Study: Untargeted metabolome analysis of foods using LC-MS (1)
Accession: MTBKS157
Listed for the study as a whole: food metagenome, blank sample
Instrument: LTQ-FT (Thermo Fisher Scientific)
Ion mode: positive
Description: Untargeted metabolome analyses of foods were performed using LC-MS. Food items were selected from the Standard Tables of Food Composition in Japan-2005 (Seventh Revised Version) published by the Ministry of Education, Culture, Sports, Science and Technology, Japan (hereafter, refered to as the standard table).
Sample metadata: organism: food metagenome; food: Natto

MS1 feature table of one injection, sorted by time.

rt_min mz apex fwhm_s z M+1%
68.44 941.511 7.4e6 12 1 51
68.69 797.466 6.6e7 27 1 42
68.83 416.301 1.3e6 17 1 21
69.26 444.306 2.2e6 20 1 19
69.52 985.535 1.2e6 35 1 52
70.07 1069.558 3.9e6 19 1 55
70.20 767.430 1.3e6 23 1 49
70.25 767.456 3.7e7 23 1 44
70.45 985.536 4.2e6 19 1 50
70.76 911.498 1.4e6 13 1 46
71.61 795.450 1.1e6 18 1 40
72.09 1039.546 8.4e5 19 1 57
72.20 550.446 8.1e5 21 1 32
73.10 253.085 6.8e6 23 - -
73.13 505.164 2.0e6 18 1 30
74.68 971.517 3.0e6 16 1 47
75.55 476.276 3.4e6 19 1 20
76.42 635.414 2.8e6 18 1 32
76.45 617.404 9.4e5 20 1 33
76.88 985.533 1.6e6 19 1 51
78.80 518.323 1.4e6 29 1 24
79.21 478.292 3.7e6 20 1 19
80.38 518.323 8.4e6 34 1 25
80.40 1035.640 1.2e6 22 1 50
80.57 995.611 9.9e5 21 1 49
80.67 478.292 1.9e7 24 1 22
80.67 955.575 6.5e6 17 1 44
83.50 454.292 7.9e5 24 1 18
85.57 454.292 6.6e6 27 1 18
85.57 907.576 1.0e6 22 1 44
86.07 521.342 1.6e6 47 - -
86.16 520.339 6.6e6 50 - -
86.18 1039.671 1.0e6 35 1 52
88.22 480.308 1.4e6 27 1 20
88.24 999.645 8.0e5 23 1 49
88.56 520.339 2.7e7 59 1 28
88.61 1039.671 1.3e7 51 1 57
88.80 522.347 1.1e6 58 - -
90.45 1036.651 9.3e5 15 1 50
91.42 368.279 8.5e5 20 1 18
91.99 1052.680 1.7e6 28 1 53
92.85 1040.683 4.2e6 17 1 58
93.66 382.294 3.1e6 21 1 19
95.44 1036.651 2.4e6 15 1 54
95.85 1054.699 4.5e6 32 1 59
96.04 994.642 3.9e6 17 1 52
96.59 1094.731 9.6e5 15 1 57
96.71 994.642 3.7e6 15 1 54
98.91 1008.659 4.5e7 35 1 56
99.46 1143.787 9.5e5 33 1 58
99.46 1040.634 9.5e5 20 1 57
99.67 1108.750 1.1e6 37 1 61
99.83 1124.746 9.1e5 26 1 74
99.86 994.642 5.0e6 31 1 57
100.13 1008.658 6.5e6 26 1 58
100.32 1022.673 5.1e6 14 1 58
100.66 1034.675 1.1e6 21 1 56
100.72 1054.647 2.4e6 19 1 60
100.72 994.646 8.0e5 14 1 55
100.81 1008.659 7.2e6 14 1 59
100.98 1022.673 4.0e7 25 1 57
101.01 1123.771 1.2e6 20 1 68
101.29 1053.725 1.0e6 30 1 58
101.31 1054.652 1.4e6 10 1 57
101.64 1008.658 2.1e7 12 1 57
101.70 1039.709 9.7e5 14 1 51
101.85 1036.690 6.4e6 16 1 54
102.06 1008.659 4.5e6 12 1 54
102.26 1024.685 1.4e6 11 - -
102.36 1036.690 5.4e7 12 1 60
102.36 1067.737 5.2e6 10 1 63
102.36 1081.757 1.1e6 10 1 61
102.39 1036.640 1.6e6 13 1 51
102.42 1137.783 2.1e6 11 1 66
102.78 1137.783 2.1e6 10 1 62
102.91 1067.735 2.4e6 18 1 58
103.18 1053.719 1.6e6 32 1 58
103.28 1022.674 1.0e7 25 1 60
103.44 1050.708 4.0e6 19 1 59
103.68 1036.690 9.3e6 22 1 58
103.71 1067.734 3.3e6 24 1 57
104.20 1081.749 2.5e6 17 1 60
104.27 1050.706 8.5e6 24 1 61
104.36 1151.795 1.2e6 15 1 65
104.45 1137.780 1.1e6 19 1 63
104.58 1036.690 7.6e6 17 1 59
104.64 1067.734 2.7e6 14 1 58
